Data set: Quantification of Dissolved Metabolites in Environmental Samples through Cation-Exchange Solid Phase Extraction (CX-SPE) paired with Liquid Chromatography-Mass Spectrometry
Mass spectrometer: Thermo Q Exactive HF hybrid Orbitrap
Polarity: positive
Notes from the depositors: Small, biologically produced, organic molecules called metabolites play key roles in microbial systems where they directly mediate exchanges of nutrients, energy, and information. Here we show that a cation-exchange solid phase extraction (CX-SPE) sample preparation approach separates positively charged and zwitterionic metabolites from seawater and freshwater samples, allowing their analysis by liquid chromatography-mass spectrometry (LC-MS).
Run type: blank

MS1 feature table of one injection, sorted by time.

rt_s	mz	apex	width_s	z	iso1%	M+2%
946	218.936	1.5e4	79	-	-	-
947	256.984	7.8e4	460	-	-	-
949	173.017	1.3e4	21	-	-	-
950	353.056	1.6e4	91	-	-	-
953	213.094	1.6e4	61	-	-	-
953	144.113	1.5e4	64	-	-	-
953	116.028	1.3e4	21	-	-	-
953	198.017	1.5e4	45	-	-	-
954	151.035	1.5e4	88	-	-	-
955	101.035	1.4e4	77	-	-	-
956	382.877	1.4e4	151	-	-	-
956	452.322	1.4e4	16	-	-	-
956	115.051	1.3e4	97	-	-	-
963	447.347	1.3e4	34	-	-	-
965	94.546	1.4e4	12	-	-	-
965	136.076	1.4e4	21	-	-	-
966	184.889	1.9e4	23	-	-	-
968	105.045	4.6e4	13	-	-	-
970	126.970	2.4e4	36	-	-	-
971	133.064	1.3e4	25	-	-	-
973	250.025	1.4e4	58	-	-	-
974	167.093	1.4e4	69	-	-	-
977	312.276	1.5e4	53	-	-	-
977	384.221	1.3e4	9	-	-	-
978	142.098	1.4e4	32	-	-	-
978	445.383	1.3e4	27	-	-	-
979	105.045	4.3e4	6	-	-	-
979	393.948	1.5e4	11	-	-	-
980	95.044	1.4e4	33	-	-	-
980	229.199	1.3e4	50	-	-	-
982	104.107	5.0e4	102	-	-	-
982	230.065	1.3e4	16	-	-	-
987	181.170	1.5e4	75	-	-	-
988	107.061	3.3e4	14	-	-	-
988	70.041	2.5e4	12	-	-	-
988	223.980	1.9e4	44	-	-	-
988	148.112	1.6e4	137	-	-	-
988	164.107	1.5e4	20	-	-	-
988	136.076	1.4e4	40	-	-	-
989	112.062	9.3e4	13	-	-	-
989	96.056	6.6e4	18	-	-	-
989	120.056	3.6e4	17	-	-	-
989	97.051	2.3e4	17	-	-	-
989	85.051	2.1e4	25	-	-	-
989	120.081	1.9e4	19	-	-	-
989	113.046	1.8e4	16	-	-	-
989	144.081	1.7e4	26	-	-	-
989	151.035	1.6e4	37	-	-	-
989	122.060	1.5e4	154	-	-	-
989	209.154	1.3e4	24	-	-	-
989	432.862	1.3e4	45	-	-	-
989	101.080	1.3e4	39	-	-	-
990	135.067	1.8e4	112	-	-	-
990	108.081	1.3e4	18	-	-	-
991	106.066	1.9e4	15	-	-	-
991	396.916	1.7e4	198	-	-	-
991	84.081	1.6e4	36	-	-	-
991	141.114	1.5e4	64	-	-	-
992	108.045	1.9e4	31	-	-	-
992	127.062	1.8e4	72	-	-	-
992	453.880	1.5e4	63	-	-	-
993	142.098	1.3e4	29	-	-	-
995	134.097	1.5e4	18	-	-	-
995	86.097	1.3e4	12	-	-	-
996	416.373	1.4e4	6	-	-	-
997	277.958	2.0e4	368	-	-	-
997	239.149	1.5e4	14	-	-	-
997	111.081	1.3e4	33	-	-	-
998	137.071	1.6e4	161	-	-	-
998	157.029	1.3e4	9	-	-	-
1001	304.900	1.4e4	24	-	-	-
1002	149.060	1.3e4	134	-	-	-
1003	89.060	1.6e4	21	-	-	-
1006	400.886	3.6e4	317	-	-	-
1006	402.883	1.7e4	11	-	-	-
1006	447.347	1.4e4	34	-	-	-
1007	254.064	1.4e4	28	-	-	-
1007	102.075	1.3e4	36	-	-	-
1007	116.002	1.3e4	42	-	-	-
1008	293.005	1.5e4	76	-	-	-
1008	227.128	1.5e4	63	-	-	-
1008	198.124	1.4e4	7	-	-	-
1009	88.059	1.5e4	25	-	-	-
1009	340.882	1.5e4	20	-	-	-
1010	416.374	1.5e4	13	-	-	-
1010	137.082	1.5e4	105	-	-	-
1010	195.983	1.4e4	24	-	-	-
1011	280.984	7.0e4	449	-	-	-
1011	133.097	3.4e4	49	-	-	-
1012	432.862	1.5e4	45	-	-	-
1012	492.324	1.4e4	10	-	-	-
1012	213.094	1.4e4	25	-	-	-
1012	143.082	1.4e4	43	-	-	-
1016	167.107	1.3e4	6	-	-	-
1017	203.994	1.4e4	25	-	-	-
1017	304.176	1.3e4	23	-	-	-
1018	139.062	1.3e4	8	-	-	-
1020	143.082	1.4e4	93	-	-	-
1023	102.034	1.5e4	12	-	-	-
1024	163.033	1.4e4	94	-	-	-
1024	142.005	1.3e4	8	-	-	-
1024	157.097	1.3e4	50	-	-	-
1027	344.892	1.6e4	16	-	-	-
1027	397.398	1.5e4	7	-	-	-
1029	445.383	1.4e4	32	-	-	-
1031	78.014	1.3e4	53	-	-	-
1032	97.051	1.5e4	21	-	-	-
1032	142.005	1.4e4	7	-	-	-
1033	244.933	2.1e4	123	-	-	-
1033	373.946	1.9e4	204	-	-	-
1033	135.067	1.5e4	11	-	-	-
1033	85.051	1.5e4	15	-	-	-
1034	70.041	1.9e4	22	-	-	-
1034	114.055	1.6e4	30	-	-	-
1034	130.098	1.5e4	18	-	-	-
1034	108.081	1.5e4	20	-	-	-
1034	142.996	1.4e4	29	-	-	-
1035	334.961	1.5e4	43	-	-	-
1035	293.989	1.4e4	44	-	-	-
1035	108.045	1.4e4	25	-	-	-
1035	352.260	1.4e4	12	-	-	-
1037	230.065	1.5e4	46	-	-	-
1038	105.045	4.7e4	74	-	-	-
1040	453.881	1.4e4	5	-	-	-
1041	322.910	2.4e4	121	-	-	-
1041	359.922	1.3e4	47	-	-	-
1041	111.081	1.3e4	14	-	-	-
1042	250.892	1.5e4	174	-	-	-
1043	439.841	1.4e4	14	-	-	-
1043	412.390	1.3e4	30	-	-	-
1045	126.970	1.7e4	90	-	-	-
1045	379.901	1.3e4	23	-	-	-
1048	274.994	5.2e4	448	-	-	-
1048	312.276	1.7e4	76	-	-	-
1048	452.322	1.5e4	37	-	-	-
1048	596.788	1.3e4	12	-	-	-
1049	227.129	1.3e4	36	-	-	-
1050	223.980	1.9e4	58	-	-	-
1052	690.796	1.3e4	29	-	-	-
1054	376.938	1.7e4	68	-	-	-
1055	251.978	2.8e4	261	-	-	-
1056	453.880	1.5e4	26	-	-	-
1057	335.945	2.3e4	385	-	-	-
1057	393.948	1.6e4	62	-	-	-
1059	126.103	7.5e4	5	-	-	-
1059	130.098	4.3e4	6	-	-	-
1059	150.103	3.5e4	4	-	-	-
1059	151.097	2.9e4	7	-	-	-
1059	144.113	2.9e4	13	-	-	-
1059	142.098	2.9e4	7	-	-	-
1059	168.113	2.7e4	10	-	-	-
1059	137.082	2.5e4	6	-	-	-
1059	141.102	1.7e4	37	-	-	-
1059	139.096	1.6e4	62	-	-	-
1059	140.118	1.5e4	7	-	-	-
1059	145.097	1.3e4	49	-	-	-
1059	304.176	1.3e4	19	-	-	-
1060	60.067	9.7e4	716	-	-	-
1060	199.001	2.3e4	289	-	-	-
1060	223.014	1.6e4	27	-	-	-
1062	239.149	1.3e4	31	-	-	-
1069	142.005	1.8e4	41	-	-	-
1070	61.068	3.8e4	405	-	-	-
1070	266.915	1.5e4	135	-	-	-
1076	108.081	1.5e4	24	-	-	-
1076	114.103	1.7e4	15	-	-	-
1079	370.963	1.4e4	7	-	-	-
1079	218.937	1.3e4	24	-	-	-
1083	340.882	1.3e4	67	-	-	-
1087	97.065	1.4e4	63	-	-	-
1087	198.017	1.3e4	17	-	-	-
1089	334.961	1.3e4	54	-	-	-
1090	480.814	1.4e4	12	-	-	-
1091	165.071	2.6e4	70	-	-	-
1091	447.347	1.7e4	90	-	-	-
1091	288.290	1.4e4	14	-	-	-
1091	452.322	1.3e4	34	-	-	-
1091	206.046	1.3e4	12	-	-	-
1094	199.998	2.2e4	287	-	-	-
1094	406.888	1.8e4	11	-	-	-
1094	560.824	1.3e4	47	-	-	-
1095	445.383	1.5e4	80	-	-	-
1095	167.093	1.4e4	18	-	-	-
1095	293.989	1.4e4	58	-	-	-
1099	142.005	1.4e4	27	-	-	-
1104	690.797	1.3e4	10	-	-	-
1105	406.888	1.4e4	12	-	-	-
1105	126.092	1.3e4	36	-	-	-
1105	157.097	1.3e4	23	-	-	-
1107	102.075	1.7e4	51	-	-	-
1107	97.051	1.6e4	20	-	-	-
1109	70.041	1.7e4	27	-	-	-
1109	122.060	1.5e4	38	-	-	-
1109	266.915	1.3e4	19	-	-	-
1110	92.071	1.3e4	50	-	-	-
1111	108.045	1.8e4	27	-	-	-
1111	144.081	1.3e4	14	-	-	-
1112	164.007	8.9e4	321	-	-	-
1112	522.824	1.7e4	28	-	-	-
1112	164.971	1.4e4	91	-	-	-
